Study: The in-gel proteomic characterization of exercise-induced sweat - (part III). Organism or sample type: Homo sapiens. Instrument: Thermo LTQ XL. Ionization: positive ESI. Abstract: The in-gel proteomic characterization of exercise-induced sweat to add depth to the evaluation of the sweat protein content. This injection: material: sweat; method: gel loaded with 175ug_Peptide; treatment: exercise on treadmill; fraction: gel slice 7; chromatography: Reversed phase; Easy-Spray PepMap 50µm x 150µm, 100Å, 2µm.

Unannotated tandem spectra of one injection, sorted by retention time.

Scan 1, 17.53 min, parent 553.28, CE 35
493.28 (100)
536.35 (28)
422.20 (25)
534.87 (21)
518.16 (15)
438.49 (14)
535.59 (14)
458.80 (7)
534.14 (4)
459.94 (3)
516.97 (3)
424.95 (3)
511.18 (3)
523.19 (2)
510.21 (2)
512.01 (2)

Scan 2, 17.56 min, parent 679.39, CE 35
662.48 (100)
660.85 (88)
661.79 (57)
643.37 (43)
564.79 (36)
497.40 (34)
584.89 (34)
658.96 (28)
645.40 (27)
542.92 (21)
585.92 (21)
523.23 (20)
226.11 (18)
463.39 (14)
618.85 (13)
617.11 (12)
659.97 (12)
619.55 (11)
559.48 (11)
582.40 (11)
616.11 (10)
272.24 (10)

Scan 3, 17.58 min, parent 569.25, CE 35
509.28 (100)
550.98 (32)
551.95 (9)
454.76 (9)
508.17 (7)
550.29 (5)
474.72 (4)
475.75 (3)
532.68 (3)
533.61 (2)
473.05 (2)
432.86 (2)

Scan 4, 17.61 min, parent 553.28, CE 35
493.21 (100)
536.29 (34)
535.02 (30)
422.20 (24)
518.27 (12)
438.36 (10)
458.90 (6)
511.30 (5)
534.19 (4)
516.87 (3)
439.02 (3)
459.97 (2)
482.40 (2)
509.25 (2)

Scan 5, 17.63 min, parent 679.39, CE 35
662.38 (100)
660.84 (97)
564.91 (52)
661.63 (41)
619.21 (35)
659.27 (31)
643.10 (26)
497.37 (26)
645.54 (23)
584.85 (19)
583.12 (18)
226.18 (18)
559.37 (16)
463.38 (15)
542.86 (14)
617.24 (12)
564.24 (10)
487.35 (9)
543.94 (9)
585.72 (9)
523.47 (8)
522.50 (6)

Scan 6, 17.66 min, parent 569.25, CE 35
509.20 (100)
551.22 (23)
550.59 (16)
454.85 (8)
474.81 (6)
552.05 (4)
475.76 (3)
531.18 (2)
328.16 (2)
532.98 (2)

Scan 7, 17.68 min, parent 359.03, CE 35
340.97 (100)
340.34 (20)
358.69 (18)
341.84 (16)
350.40 (9)
265.04 (9)
323.12 (7)
269.91 (5)
271.00 (5)
338.92 (5)
279.00 (5)
327.03 (4)
269.17 (4)
314.45 (4)
329.19 (4)
313.19 (4)
349.43 (3)
332.05 (3)
286.14 (2)
287.51 (2)

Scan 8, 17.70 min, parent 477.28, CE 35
458.91 (100)
459.85 (69)
442.27 (50)
236.08 (48)
247.13 (39)
382.86 (38)
406.40 (22)
363.02 (21)
347.22 (18)
458.22 (17)
380.84 (17)
335.16 (16)
443.41 (15)
383.78 (14)
364.42 (13)
440.89 (11)
374.31 (10)
390.08 (10)
264.01 (9)
375.36 (8)
237.20 (7)
405.69 (6)

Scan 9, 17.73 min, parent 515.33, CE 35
498.41 (100)
481.27 (58)
257.20 (55)
497.29 (45)
175.08 (42)
242.11 (40)
480.27 (39)
341.23 (23)
274.20 (16)
367.33 (13)
225.04 (12)
385.24 (10)
271.18 (8)
158.09 (8)
368.34 (8)
214.18 (8)
420.65 (8)
256.55 (7)
382.32 (6)
473.27 (6)
402.36 (5)
324.10 (5)

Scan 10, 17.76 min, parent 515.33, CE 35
498.32 (100)
481.33 (55)
257.13 (53)
175.15 (43)
242.06 (38)
480.39 (38)
497.12 (37)
341.19 (19)
274.15 (15)
225.15 (13)
385.26 (12)
367.23 (12)
368.28 (11)
158.12 (8)
214.13 (8)
402.19 (7)
271.26 (7)
324.28 (6)
479.70 (6)
382.19 (5)
420.95 (5)
463.28 (5)

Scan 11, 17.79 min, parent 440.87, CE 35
422.93 (100)
422.00 (91)
347.02 (30)
396.04 (20)
158.97 (20)
423.74 (12)
424.41 (11)
325.82 (10)
440.61 (10)
421.27 (10)
326.78 (9)
380.56 (9)
403.99 (9)
397.02 (9)
346.02 (7)
412.78 (7)
368.08 (6)
431.24 (6)
381.45 (6)
419.71 (6)
431.94 (6)
404.79 (5)

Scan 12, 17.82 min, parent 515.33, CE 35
498.41 (100)
481.34 (59)
257.30 (57)
175.08 (48)
480.34 (47)
242.12 (46)
497.59 (41)
341.24 (20)
496.84 (19)
274.19 (19)
225.15 (11)
368.21 (11)
367.17 (11)
256.62 (10)
271.22 (9)
420.66 (9)
158.18 (8)
385.39 (8)
473.37 (7)
382.30 (6)
207.95 (5)
324.26 (5)

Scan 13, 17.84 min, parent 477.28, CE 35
459.06 (100)
442.27 (41)
236.04 (36)
247.17 (35)
460.16 (35)
406.35 (28)
347.23 (22)
383.02 (19)
362.70 (16)
364.50 (15)
443.30 (11)
381.01 (10)
433.20 (10)
335.25 (10)
467.79 (10)
457.86 (9)
461.19 (9)
390.13 (8)
441.02 (8)
477.63 (7)
456.85 (6)
374.33 (6)

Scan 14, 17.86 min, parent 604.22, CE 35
544.18 (100)
585.54 (89)
568.23 (66)
586.20 (56)
508.04 (54)
509.84 (48)
543.35 (42)
586.89 (38)
490.08 (19)
583.34 (19)
550.05 (19)
510.77 (18)
560.29 (16)
594.75 (16)
567.19 (15)
558.02 (11)
584.16 (9)
524.27 (8)
562.68 (8)
545.06 (8)
526.48 (8)
527.84 (8)

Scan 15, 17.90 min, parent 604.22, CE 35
585.95 (100)
544.28 (94)
543.58 (80)
568.10 (71)
586.70 (51)
508.14 (46)
509.90 (33)
583.20 (26)
550.17 (25)
595.51 (21)
507.44 (21)
585.28 (21)
489.70 (17)
467.70 (16)
559.80 (16)
584.30 (15)
561.66 (13)
527.37 (12)
565.82 (12)
542.48 (11)
490.77 (10)
576.20 (10)

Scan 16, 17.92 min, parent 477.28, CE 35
459.00 (100)
442.27 (58)
236.16 (52)
247.06 (44)
382.71 (33)
406.28 (28)
460.52 (24)
363.12 (21)
347.25 (20)
335.24 (20)
364.26 (18)
383.85 (17)
459.91 (16)
458.23 (10)
380.91 (10)
432.48 (10)
374.24 (10)
443.26 (9)
457.37 (8)
264.24 (7)
440.99 (7)
434.68 (7)

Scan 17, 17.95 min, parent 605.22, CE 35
544.18 (100)
586.95 (83)
569.40 (81)
568.31 (49)
508.19 (47)
586.18 (45)
587.85 (42)
490.89 (32)
545.17 (25)
549.99 (19)
509.22 (18)
510.89 (13)
595.77 (10)
551.16 (10)
546.96 (10)
423.06 (9)
561.04 (9)
584.48 (8)
468.98 (8)
510.23 (7)
566.77 (7)
511.79 (6)

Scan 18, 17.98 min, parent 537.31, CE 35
519.36 (100)
477.33 (50)
381.30 (24)
518.66 (13)
520.34 (8)
476.66 (7)
442.87 (3)
478.37 (2)

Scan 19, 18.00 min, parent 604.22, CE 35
544.26 (100)
586.17 (95)
508.02 (83)
543.42 (75)
585.25 (61)
568.40 (59)
567.74 (57)
587.06 (36)
550.19 (35)
583.45 (32)
489.80 (30)
509.99 (26)
559.27 (14)
561.06 (12)
584.37 (12)
533.35 (11)
594.76 (11)
560.28 (11)
603.83 (11)
509.24 (10)
566.17 (10)
422.99 (9)

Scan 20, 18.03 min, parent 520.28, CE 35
477.29 (100)
502.05 (20)
478.30 (16)
502.99 (10)
501.34 (9)
425.91 (5)
405.88 (4)
483.89 (3)
426.96 (3)
460.21 (2)
475.90 (2)
510.81 (2)

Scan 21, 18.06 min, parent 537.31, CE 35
519.31 (100)
477.38 (44)
381.19 (20)
476.64 (6)
520.34 (5)
442.83 (2)

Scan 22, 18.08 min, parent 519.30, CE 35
477.29 (100)
500.75 (52)
501.67 (29)
424.78 (11)
404.98 (10)
425.82 (6)
482.89 (4)
483.71 (3)
498.80 (3)
459.20 (3)
474.67 (3)
509.76 (3)
480.89 (2)

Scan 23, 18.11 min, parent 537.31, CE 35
519.27 (100)
477.37 (39)
381.32 (19)
520.49 (4)
476.51 (4)
478.40 (2)

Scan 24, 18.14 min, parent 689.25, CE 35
575.22 (100)
629.11 (39)
670.98 (21)
671.95 (6)
553.02 (4)
515.30 (4)
594.65 (4)
653.37 (4)
569.29 (3)
595.73 (3)
591.25 (2)

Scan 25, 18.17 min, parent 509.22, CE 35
491.11 (100)
438.19 (65)
492.11 (54)
424.19 (45)
490.43 (31)
414.77 (15)
415.79 (12)
437.12 (12)
268.19 (11)
474.18 (10)
472.79 (9)
395.22 (9)
394.56 (8)
448.43 (7)
423.49 (7)
464.90 (6)
489.10 (6)
480.33 (5)
450.45 (5)
379.18 (5)
270.16 (5)
500.63 (5)

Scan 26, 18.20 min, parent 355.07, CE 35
267.07 (100)
336.85 (39)
284.96 (12)
339.04 (7)
337.98 (7)
260.91 (4)
311.15 (3)

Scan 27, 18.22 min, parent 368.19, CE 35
349.88 (100)
324.18 (48)
325.11 (43)
350.83 (38)
210.04 (17)
351.94 (17)
349.14 (17)
227.20 (12)
273.74 (12)
367.95 (10)
359.16 (8)
327.16 (8)
182.00 (8)
326.54 (7)
340.21 (7)
333.06 (7)
158.09 (6)
275.05 (5)
269.22 (5)
183.10 (4)
347.98 (4)
307.23 (4)

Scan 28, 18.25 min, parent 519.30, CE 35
477.27 (100)
500.96 (42)
501.86 (28)
424.83 (11)
425.78 (9)
500.14 (8)
482.95 (5)
509.89 (4)
484.06 (4)
482.28 (4)
519.69 (3)
404.51 (3)
459.30 (3)
382.93 (2)
447.66 (2)
446.80 (2)
498.76 (2)
510.65 (2)
474.43 (2)
488.86 (2)
475.41 (2)
462.26 (2)

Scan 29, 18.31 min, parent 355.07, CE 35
267.06 (100)
337.00 (30)
284.88 (15)
336.29 (9)
337.95 (7)
260.91 (7)
339.09 (6)
354.84 (5)
334.98 (3)
269.05 (3)
318.82 (2)
240.96 (2)

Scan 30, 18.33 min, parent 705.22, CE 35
645.14 (100)
591.50 (62)
686.64 (48)
590.71 (44)
687.52 (37)
610.92 (16)
611.91 (6)
531.27 (6)
668.46 (6)
608.74 (5)
669.42 (4)
696.53 (4)
643.11 (4)
634.27 (4)
628.87 (4)
661.03 (4)
678.03 (3)
693.26 (3)
663.23 (3)
568.59 (3)
688.49 (3)
642.14 (3)

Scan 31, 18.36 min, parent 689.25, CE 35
575.45 (100)
629.23 (31)
670.71 (22)
574.81 (17)
671.53 (16)
628.49 (6)
515.30 (5)
553.01 (5)
594.95 (4)
595.79 (4)
569.28 (4)
653.34 (2)

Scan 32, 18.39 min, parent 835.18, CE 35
721.20 (100)
816.38 (39)
720.35 (37)
817.14 (32)
607.28 (25)
798.79 (13)
661.29 (13)
774.91 (12)
818.14 (9)
740.73 (9)
814.82 (7)
741.78 (7)
699.13 (7)
719.48 (6)
777.52 (6)
771.57 (6)
738.90 (6)
819.70 (5)
703.09 (5)
788.69 (4)
698.40 (4)
804.98 (4)

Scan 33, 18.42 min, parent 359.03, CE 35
341.01 (100)
340.36 (15)
329.55 (9)
358.74 (8)
341.96 (7)
339.05 (7)
264.90 (5)
350.15 (4)
350.77 (4)
287.63 (4)
322.85 (3)
270.19 (3)
271.01 (3)
326.92 (3)
222.89 (3)
314.86 (3)
322.17 (3)
345.03 (2)
317.83 (2)
331.01 (2)

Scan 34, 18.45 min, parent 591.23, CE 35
531.26 (100)
573.11 (39)
530.47 (10)
546.20 (8)
496.94 (7)
547.20 (6)
549.14 (4)
476.76 (4)
553.03 (3)
497.98 (3)
520.14 (2)
554.70 (2)

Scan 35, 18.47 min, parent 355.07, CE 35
266.99 (100)
336.98 (38)
285.14 (7)
337.92 (7)
336.38 (7)
354.77 (5)
260.99 (5)
284.50 (4)
319.05 (3)
286.53 (3)
339.11 (3)
345.72 (2)

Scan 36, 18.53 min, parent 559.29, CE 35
499.28 (100)
541.08 (16)
440.25 (13)
517.34 (9)
541.95 (6)
479.32 (5)
428.18 (4)
219.17 (4)
464.97 (3)
318.12 (3)
542.57 (3)
303.28 (2)
500.19 (2)
539.24 (2)
524.32 (2)

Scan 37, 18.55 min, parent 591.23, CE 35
531.27 (100)
572.92 (27)
546.05 (10)
530.42 (10)
573.88 (9)
547.11 (7)
496.96 (7)
476.84 (5)
554.68 (4)
549.41 (4)
497.96 (3)
553.28 (3)
555.54 (3)
454.91 (3)
571.08 (2)

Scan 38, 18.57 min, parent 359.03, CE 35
340.92 (100)
358.71 (11)
341.96 (11)
264.87 (7)
339.07 (7)
349.90 (6)
329.54 (5)
350.90 (5)
314.78 (5)
323.03 (5)
270.03 (5)
269.05 (3)
331.31 (3)
270.92 (3)
287.90 (3)
327.04 (2)
279.22 (2)

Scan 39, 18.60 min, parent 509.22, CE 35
491.05 (100)
438.29 (66)
492.08 (58)
424.24 (40)
490.20 (19)
394.84 (17)
437.31 (15)
472.90 (15)
414.97 (14)
268.08 (12)
415.83 (9)
397.29 (8)
448.30 (7)
449.46 (6)
450.22 (6)
480.54 (6)
414.19 (6)
269.06 (6)
347.11 (6)
423.37 (6)
486.02 (6)
474.11 (6)

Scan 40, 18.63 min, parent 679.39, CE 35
662.57 (100)
661.59 (43)
660.91 (32)
619.35 (31)
497.40 (29)
643.21 (27)
659.29 (22)
564.90 (22)
645.39 (21)
226.21 (21)
584.91 (13)
463.48 (11)
523.34 (10)
617.38 (9)
542.85 (8)
582.61 (8)
618.68 (7)
394.36 (7)
633.31 (7)
559.40 (6)
487.29 (6)
660.29 (5)

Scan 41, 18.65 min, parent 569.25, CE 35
509.31 (100)
508.70 (38)
551.01 (34)
551.90 (9)
454.92 (7)
550.15 (5)
475.02 (4)
328.19 (3)
531.19 (3)
533.23 (2)
559.72 (2)
510.73 (2)
532.55 (2)

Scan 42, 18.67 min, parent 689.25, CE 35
575.29 (100)
629.22 (30)
671.43 (13)
670.67 (13)
515.30 (6)
628.49 (4)
553.35 (3)
653.00 (3)
594.82 (3)
569.29 (3)
595.90 (2)
688.96 (2)

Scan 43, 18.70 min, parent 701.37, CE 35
683.44 (100)
641.50 (42)
682.66 (31)
586.85 (13)
681.17 (13)
545.34 (9)
684.28 (8)
606.84 (8)
665.56 (8)
664.77 (6)
607.86 (6)
564.82 (6)
657.40 (6)
639.65 (4)
691.84 (4)
658.67 (4)
656.26 (3)
677.85 (3)
526.49 (3)
572.10 (2)
637.58 (2)
685.89 (2)

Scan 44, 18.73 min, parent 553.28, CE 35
493.27 (100)
536.22 (32)
422.28 (23)
518.20 (17)
534.56 (17)
438.28 (12)
535.30 (10)
458.87 (5)
511.29 (4)
523.07 (3)
517.08 (3)
439.02 (3)
509.12 (3)
482.34 (3)

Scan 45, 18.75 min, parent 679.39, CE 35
662.42 (100)
661.44 (52)
660.68 (38)
497.37 (34)
643.04 (27)
619.23 (24)
564.82 (24)
645.32 (22)
226.17 (21)
659.35 (18)
463.34 (12)
584.81 (11)
523.45 (11)
559.47 (10)
583.42 (10)
272.25 (9)
585.72 (7)
505.41 (7)
617.41 (7)
487.24 (6)
522.30 (5)
480.30 (5)

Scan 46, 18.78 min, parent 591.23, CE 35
531.19 (100)
572.99 (31)
546.16 (10)
574.04 (7)
496.98 (6)
547.25 (6)
476.88 (5)
554.73 (4)
549.19 (3)
553.51 (3)
498.01 (3)
571.09 (2)
572.11 (2)
514.18 (2)

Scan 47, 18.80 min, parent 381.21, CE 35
282.10 (100)
362.88 (70)
363.92 (21)
264.13 (21)
179.00 (16)
247.17 (12)
345.17 (8)
337.18 (8)
287.96 (6)
286.97 (6)
360.90 (5)
339.97 (5)
362.18 (5)
346.12 (4)
364.92 (4)
335.05 (3)
353.09 (3)
309.08 (3)
338.26 (3)
381.56 (3)
250.17 (2)
339.16 (2)

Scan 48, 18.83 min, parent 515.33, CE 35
498.37 (100)
257.10 (61)
481.37 (53)
175.06 (44)
480.35 (40)
242.06 (36)
497.29 (28)
341.09 (17)
274.17 (14)
224.97 (14)
368.18 (10)
385.29 (9)
367.15 (9)
271.13 (8)
214.01 (8)
158.13 (7)
420.57 (6)
402.23 (6)
382.25 (5)
324.25 (5)
496.56 (5)
463.31 (5)

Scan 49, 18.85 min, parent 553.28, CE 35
493.20 (100)
422.26 (25)
536.36 (24)
518.22 (14)
534.67 (14)
535.58 (14)
438.42 (11)
511.40 (4)
458.80 (3)
482.36 (3)
509.43 (3)

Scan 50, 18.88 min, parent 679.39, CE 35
662.51 (100)
661.76 (63)
660.77 (46)
497.41 (29)
643.15 (28)
659.34 (27)
645.41 (26)
564.81 (24)
619.48 (23)
226.14 (21)
463.29 (17)
523.35 (13)
585.71 (12)
505.39 (11)
583.24 (9)
584.85 (9)
617.06 (8)
559.25 (7)
644.49 (7)
565.83 (6)
522.24 (6)
648.91 (6)

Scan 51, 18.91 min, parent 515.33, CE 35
498.37 (100)
257.08 (67)
481.29 (62)
175.11 (45)
242.09 (40)
497.24 (38)
480.34 (38)
341.19 (20)
274.22 (18)
224.90 (16)
385.29 (11)
367.26 (11)
271.26 (11)
368.25 (10)
158.19 (8)
463.42 (7)
382.25 (6)
473.44 (6)
420.57 (6)
325.22 (6)
214.14 (5)
479.66 (5)

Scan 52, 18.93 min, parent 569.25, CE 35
509.27 (100)
551.36 (22)
508.45 (21)
550.74 (11)
454.87 (6)
474.85 (5)
550.09 (4)
525.30 (2)
532.92 (2)
552.36 (2)
328.10 (2)
475.83 (2)
524.30 (2)

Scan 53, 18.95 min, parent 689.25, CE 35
575.21 (100)
629.19 (31)
671.47 (14)
670.61 (12)
515.41 (6)
553.14 (5)
594.75 (4)
569.29 (4)
628.10 (3)
595.79 (2)
672.48 (2)
652.58 (2)

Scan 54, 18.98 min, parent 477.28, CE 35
459.00 (100)
442.25 (52)
236.11 (47)
460.20 (45)
406.21 (36)
247.16 (28)
382.81 (24)
364.17 (22)
383.96 (19)
362.77 (18)
335.13 (18)
347.24 (16)
441.10 (13)
467.50 (13)
443.35 (13)
374.31 (11)
456.91 (9)
458.00 (9)
450.11 (7)
390.19 (6)
348.11 (6)
380.40 (6)

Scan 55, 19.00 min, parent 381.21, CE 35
282.13 (100)
362.85 (71)
363.93 (27)
264.08 (24)
179.14 (12)
345.14 (11)
337.86 (11)
286.84 (10)
380.84 (8)
247.12 (8)
335.19 (5)
287.91 (5)
371.43 (5)
353.13 (4)
339.77 (3)
351.39 (3)
309.20 (3)
360.55 (3)
346.29 (3)
304.48 (3)
372.54 (2)
364.91 (2)

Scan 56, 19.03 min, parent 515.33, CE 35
498.37 (100)
257.13 (73)
481.36 (66)
175.05 (51)
480.31 (50)
497.53 (43)
242.04 (42)
341.07 (24)
274.13 (18)
225.19 (14)
271.20 (12)
367.26 (12)
496.74 (11)
368.19 (11)
385.34 (11)
158.13 (10)
463.35 (8)
382.21 (8)
420.57 (7)
473.29 (7)
214.09 (6)
402.26 (6)

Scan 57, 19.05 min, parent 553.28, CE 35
493.21 (100)
422.18 (30)
536.19 (28)
534.98 (22)
518.30 (16)
438.52 (14)
458.72 (4)
534.15 (4)
516.73 (3)
511.46 (3)
482.28 (3)
509.09 (3)
475.18 (2)
543.62 (2)
510.38 (2)
447.17 (2)

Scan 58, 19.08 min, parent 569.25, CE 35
509.28 (100)
551.07 (35)
508.61 (20)
552.01 (7)
454.79 (5)
533.14 (5)
550.10 (4)
328.23 (3)
474.89 (3)
525.14 (3)
559.93 (3)
475.87 (2)

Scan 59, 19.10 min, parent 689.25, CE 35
575.24 (100)
629.16 (39)
671.49 (13)
670.83 (12)
515.37 (6)
670.17 (4)
595.76 (4)
557.24 (3)
672.49 (3)
569.42 (2)
652.94 (2)
669.31 (2)
553.34 (2)
594.72 (2)

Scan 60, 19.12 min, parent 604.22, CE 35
544.22 (100)
585.72 (73)
586.66 (52)
508.18 (49)
568.20 (43)
543.43 (40)
509.98 (30)
550.12 (26)
489.93 (19)
567.38 (12)
561.37 (12)
509.21 (12)
583.35 (12)
562.59 (11)
560.22 (10)
584.59 (10)
595.56 (8)
510.93 (8)
594.45 (7)
507.54 (7)
527.80 (6)
524.11 (6)

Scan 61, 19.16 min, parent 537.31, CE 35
519.33 (100)
477.29 (43)
381.29 (21)
518.64 (11)
476.62 (7)
520.23 (5)
478.29 (2)

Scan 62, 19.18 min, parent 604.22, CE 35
544.28 (100)
585.77 (68)
586.60 (67)
508.34 (44)
543.47 (43)
568.28 (39)
489.81 (24)
585.11 (18)
550.06 (16)
509.89 (16)
561.32 (14)
559.60 (12)
567.58 (12)
577.66 (11)
583.29 (10)
507.73 (10)
584.44 (9)
562.50 (8)
560.25 (8)
594.24 (7)
510.87 (7)
516.88 (6)

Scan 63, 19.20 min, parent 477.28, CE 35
458.98 (100)
460.08 (48)
442.22 (48)
236.07 (42)
247.01 (36)
406.35 (29)
382.67 (23)
347.04 (23)
335.19 (20)
364.13 (19)
443.27 (13)
374.38 (11)
433.59 (10)
458.20 (10)
440.83 (8)
432.63 (8)
362.98 (8)
467.51 (8)
468.30 (8)
435.90 (6)
384.05 (6)
237.09 (6)
